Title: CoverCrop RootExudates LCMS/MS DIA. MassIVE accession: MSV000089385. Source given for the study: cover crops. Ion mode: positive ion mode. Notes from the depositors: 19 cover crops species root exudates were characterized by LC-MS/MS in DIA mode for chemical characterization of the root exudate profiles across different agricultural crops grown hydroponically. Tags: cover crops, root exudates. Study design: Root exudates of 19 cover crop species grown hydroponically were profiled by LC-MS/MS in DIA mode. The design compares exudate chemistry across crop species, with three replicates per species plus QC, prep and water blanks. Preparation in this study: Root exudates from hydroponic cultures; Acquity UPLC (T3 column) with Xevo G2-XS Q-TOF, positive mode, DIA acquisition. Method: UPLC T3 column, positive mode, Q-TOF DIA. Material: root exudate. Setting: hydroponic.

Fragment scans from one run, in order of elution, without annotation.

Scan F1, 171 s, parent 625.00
<peaks>
99.008 7.3
108.045 4.4
112.112 21.0
121.028 5.6
138.055 5.9
147.045 5.5
193.966 4.4
204.982 13.0
213.008 4.9
215.053 19.3
231.018 4.6
261.131 100.0
262.135 11.5
273.095 46.8
274.098 5.2
279.094 4.5
289.060 7.6
295.078 5.8
</peaks>

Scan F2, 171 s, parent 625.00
<peaks>
99.008 13.2
108.045 9.6
112.113 38.4
121.028 10.2
138.055 11.3
147.045 10.6
177.056 9.2
201.048 9.0
204.981 26.4
213.008 8.7
215.053 35.9
261.131 100.0
262.135 12.3
273.095 88.0
274.098 10.1
279.095 9.4
289.061 14.0
295.078 10.4
</peaks>

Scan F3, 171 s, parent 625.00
<peaks>
99.008 12.4
108.045 14.7
112.112 44.7
121.028 11.5
127.098 10.2
138.056 14.7
147.045 14.0
177.057 12.4
193.967 13.2
204.982 36.8
210.078 11.9
215.053 35.9
261.131 53.7
273.095 100.0
274.099 11.4
289.061 13.7
295.077 11.8
303.142 12.3
</peaks>

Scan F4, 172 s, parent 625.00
<peaks>
108.045 23.8
112.112 56.1
121.028 14.6
127.098 14.9
138.055 20.2
147.045 17.8
149.025 13.3
177.057 17.3
193.967 14.1
201.048 14.0
204.981 49.9
210.078 18.2
215.053 31.4
261.131 26.4
273.095 100.0
279.095 15.0
303.142 16.6
371.008 14.0
</peaks>

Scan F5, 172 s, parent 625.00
<peaks>
108.045 29.5
112.113 61.9
121.029 17.3
127.098 16.4
138.055 24.1
147.045 20.8
149.024 13.4
152.068 13.0
160.991 14.6
177.056 17.3
193.966 17.4
204.981 58.4
210.077 16.8
215.053 20.9
273.095 100.0
303.142 19.3
371.008 16.2
393.248 13.1
</peaks>

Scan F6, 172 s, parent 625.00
<peaks>
96.045 14.6
108.045 26.6
112.112 65.2
121.028 18.1
127.097 21.1
138.055 31.3
147.045 23.3
152.068 15.4
160.991 17.9
177.056 22.6
193.966 20.8
204.981 63.7
210.077 15.1
215.053 16.1
273.095 100.0
279.093 17.9
303.142 24.5
371.008 17.2
</peaks>

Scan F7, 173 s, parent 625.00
<peaks>
96.045 15.5
108.045 18.3
112.112 67.3
121.028 20.0
127.097 20.9
138.055 37.4
147.045 22.1
152.070 15.3
160.991 18.4
177.055 23.3
193.967 23.4
204.981 72.3
215.053 13.6
273.095 100.0
279.094 13.9
303.142 23.6
371.007 20.5
393.247 15.4
</peaks>

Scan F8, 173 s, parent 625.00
<peaks>
96.045 15.9
112.112 73.8
121.029 21.6
127.098 22.6
138.055 43.5
145.027 15.2
147.045 23.9
160.991 19.3
177.055 27.1
193.966 25.6
204.981 92.8
215.053 15.4
273.095 100.0
279.094 18.4
281.148 16.1
303.142 27.1
352.998 15.4
371.008 26.1
</peaks>

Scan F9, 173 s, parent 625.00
<peaks>
112.112 67.5
121.029 25.0
127.098 25.7
138.055 36.2
145.026 15.8
147.045 24.0
160.991 24.4
177.056 29.9
193.966 31.4
204.981 100.0
273.095 89.7
279.094 16.0
281.147 17.3
293.030 15.7
303.142 25.9
352.997 18.5
371.007 30.7
393.247 15.3
</peaks>

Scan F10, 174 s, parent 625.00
<peaks>
112.113 54.7
121.029 21.0
127.098 24.8
138.055 24.0
145.025 15.4
147.045 23.6
160.991 21.7
177.055 26.5
193.966 31.7
204.981 100.0
209.003 13.9
237.956 15.3
258.113 15.0
273.095 75.5
293.030 15.6
303.142 20.1
352.997 19.0
371.008 31.4
</peaks>

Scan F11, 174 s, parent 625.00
<peaks>
112.113 47.6
121.028 20.5
127.098 29.6
138.055 15.1
145.023 16.2
147.045 27.3
160.991 20.2
177.055 22.7
193.967 32.1
204.981 100.0
209.003 12.8
237.957 14.9
258.113 15.3
273.095 68.3
293.030 15.3
303.142 17.4
352.997 20.1
371.008 34.1
</peaks>

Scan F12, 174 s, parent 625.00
<peaks>
112.112 42.9
121.029 21.3
127.098 40.6
145.023 17.2
147.045 34.5
160.991 21.0
177.056 23.7
193.966 31.2
204.981 100.0
205.051 15.0
209.002 13.5
213.103 15.4
237.957 16.0
273.095 77.4
293.031 16.2
303.142 18.6
352.997 19.4
371.008 32.1
</peaks>

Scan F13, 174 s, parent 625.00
<peaks>
112.112 45.2
121.028 22.6
127.098 44.3
145.023 17.0
147.045 36.0
160.992 21.7
177.056 25.9
193.967 32.7
204.981 100.0
205.051 15.2
209.003 15.0
213.103 15.4
273.095 99.9
293.030 16.0
295.079 15.8
303.143 22.9
352.997 18.9
371.008 31.6
</peaks>

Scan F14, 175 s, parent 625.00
<peaks>
96.045 12.8
112.112 39.9
121.028 18.1
127.098 28.6
138.055 12.3
145.025 15.3
147.045 25.2
160.991 16.0
177.056 25.7
193.966 22.7
204.981 70.8
215.054 11.6
273.095 100.0
289.061 12.3
295.078 13.3
303.142 20.6
352.997 12.9
371.007 22.5
</peaks>

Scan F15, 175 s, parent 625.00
<peaks>
96.045 15.0
112.112 36.1
121.028 14.2
127.097 16.7
138.055 11.0
145.027 14.3
147.045 15.9
152.069 11.7
160.991 11.1
177.056 28.0
193.967 14.4
204.981 45.6
273.094 100.0
274.099 12.0
289.060 13.1
295.077 11.8
303.142 21.3
371.008 13.3
</peaks>

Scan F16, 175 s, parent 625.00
<peaks>
96.045 19.8
99.008 11.8
112.112 35.5
121.028 10.7
127.097 11.4
138.055 12.4
145.028 19.3
147.044 10.9
152.070 11.9
177.055 43.9
204.981 25.4
215.052 11.8
273.095 100.0
274.098 11.6
289.060 12.6
295.077 11.8
303.143 23.6
323.172 12.7
</peaks>

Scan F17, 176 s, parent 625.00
<peaks>
96.045 24.0
99.008 13.8
112.112 42.4
121.028 11.2
138.055 16.0
145.028 30.6
152.069 16.4
177.055 73.6
204.981 14.0
215.053 14.6
273.094 100.0
274.098 12.2
289.060 11.8
295.077 11.2
303.142 30.7
305.161 11.2
323.172 22.8
393.247 10.7
</peaks>

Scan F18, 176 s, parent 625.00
<peaks>
96.045 24.7
99.008 11.9
112.113 53.7
138.055 21.4
145.029 39.6
147.045 11.1
152.070 23.6
177.055 100.0
178.057 11.4
215.053 20.1
273.095 95.1
274.098 12.7
279.094 12.5
295.077 10.7
303.143 43.1
305.160 14.8
323.172 31.7
393.247 10.9
</peaks>

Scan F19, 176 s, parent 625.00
<peaks>
96.045 20.2
99.008 12.6
112.113 62.0
138.055 24.7
145.029 41.4
147.045 12.8
152.070 30.9
167.084 12.1
177.055 100.0
178.058 12.0
215.053 23.8
273.095 94.4
279.095 13.6
295.077 11.8
303.142 50.1
305.160 14.5
323.172 28.3
393.248 12.0
</peaks>

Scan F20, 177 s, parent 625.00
<peaks>
84.960 14.6
96.045 16.9
99.009 15.1
112.112 71.3
127.098 15.8
138.055 28.7
145.029 39.3
147.045 21.2
152.070 40.1
167.085 15.1
177.055 93.9
201.048 15.0
215.053 29.4
273.095 100.0
279.094 16.5
303.143 70.4
321.153 15.1
323.172 25.0
</peaks>

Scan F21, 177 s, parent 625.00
<peaks>
84.960 19.6
112.112 90.7
127.098 23.6
138.055 37.6
145.029 38.2
147.044 33.6
152.069 45.1
166.050 17.2
167.085 23.0
177.055 89.1
215.053 34.2
273.095 100.0
279.094 19.8
303.142 87.4
319.137 16.7
321.153 19.9
323.172 16.5
393.247 16.5
</peaks>

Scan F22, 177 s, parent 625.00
<peaks>
84.960 20.6
94.066 18.6
112.112 100.0
127.097 23.1
138.055 40.0
145.029 36.2
147.045 38.2
152.069 42.7
166.050 18.7
167.084 29.0
177.055 74.3
215.053 27.5
273.095 88.2
279.093 20.0
303.142 90.9
319.137 17.1
321.152 20.2
393.246 17.4
</peaks>

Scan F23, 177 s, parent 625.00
<peaks>
84.960 22.7
112.113 92.0
127.097 29.1
138.055 40.0
145.029 39.6
147.045 31.3
152.069 38.1
166.051 20.9
167.085 30.6
177.055 78.1
215.053 24.9
240.102 17.8
273.095 78.6
279.094 19.2
285.134 18.3
299.196 21.5
303.143 100.0
321.152 19.3
</peaks>

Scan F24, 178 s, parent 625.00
<peaks>
84.960 18.3
112.112 85.6
127.098 41.6
138.055 36.3
145.029 53.7
147.044 25.3
152.068 31.4
166.050 17.4
167.085 28.3
177.055 100.0
215.052 24.8
240.102 18.2
273.095 70.3
279.094 20.2
285.134 26.7
299.197 24.2
303.143 97.2
321.153 21.1
</peaks>

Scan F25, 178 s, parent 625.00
<peaks>
112.112 61.1
127.098 37.0
138.056 27.4
145.029 52.2
147.045 17.6
152.068 26.0
165.070 14.6
166.051 15.5
167.085 27.8
177.055 100.0
215.053 18.2
243.113 16.4
273.095 48.3
285.135 28.5
299.197 16.7
303.144 79.8
304.148 15.8
321.153 15.1
</peaks>

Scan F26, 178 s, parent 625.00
<peaks>
112.112 47.8
127.098 35.8
138.055 23.4
145.029 50.6
147.045 12.7
152.066 23.4
165.070 19.3
166.051 13.3
167.085 36.6
177.055 100.0
211.076 13.2
229.087 12.9
243.113 15.0
264.123 12.0
273.095 31.4
285.135 23.8
303.144 65.7
307.177 12.4
</peaks>

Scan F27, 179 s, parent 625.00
<peaks>
112.113 56.3
127.098 31.8
138.056 30.8
145.029 47.5
147.045 15.4
152.065 32.2
165.071 31.1
166.051 19.3
167.086 59.9
177.055 100.0
211.076 18.9
229.087 19.1
264.124 17.7
273.096 21.6
285.135 24.0
303.144 63.8
307.177 14.7
319.137 14.4
</peaks>

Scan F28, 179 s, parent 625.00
<peaks>
112.112 85.6
127.098 32.1
129.070 22.2
138.055 49.0
145.029 46.0
147.045 22.6
152.065 46.4
165.070 42.8
166.050 29.4
167.085 88.7
177.055 100.0
211.076 28.8
229.086 27.8
264.124 23.4
273.095 19.2
285.135 22.6
303.144 67.3
319.136 22.9
</peaks>

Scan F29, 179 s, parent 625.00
<peaks>
108.045 19.0
112.113 100.0
127.098 21.9
138.055 63.5
145.029 32.1
147.045 29.8
152.066 44.1
165.071 37.0
166.051 34.4
167.085 75.2
177.055 67.3
211.076 25.4
229.087 25.1
264.124 19.8
279.094 18.8
281.148 24.6
303.143 56.0
319.137 30.8
</peaks>

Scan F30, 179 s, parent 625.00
<peaks>
108.046 21.0
112.112 100.0
138.055 63.0
145.029 17.0
147.045 35.6
152.067 36.8
165.070 25.8
166.051 30.0
167.085 49.1
177.056 37.5
201.047 16.9
211.075 16.5
229.086 18.0
279.094 16.6
281.148 21.4
303.143 38.5
319.136 36.5
333.117 15.5
</peaks>
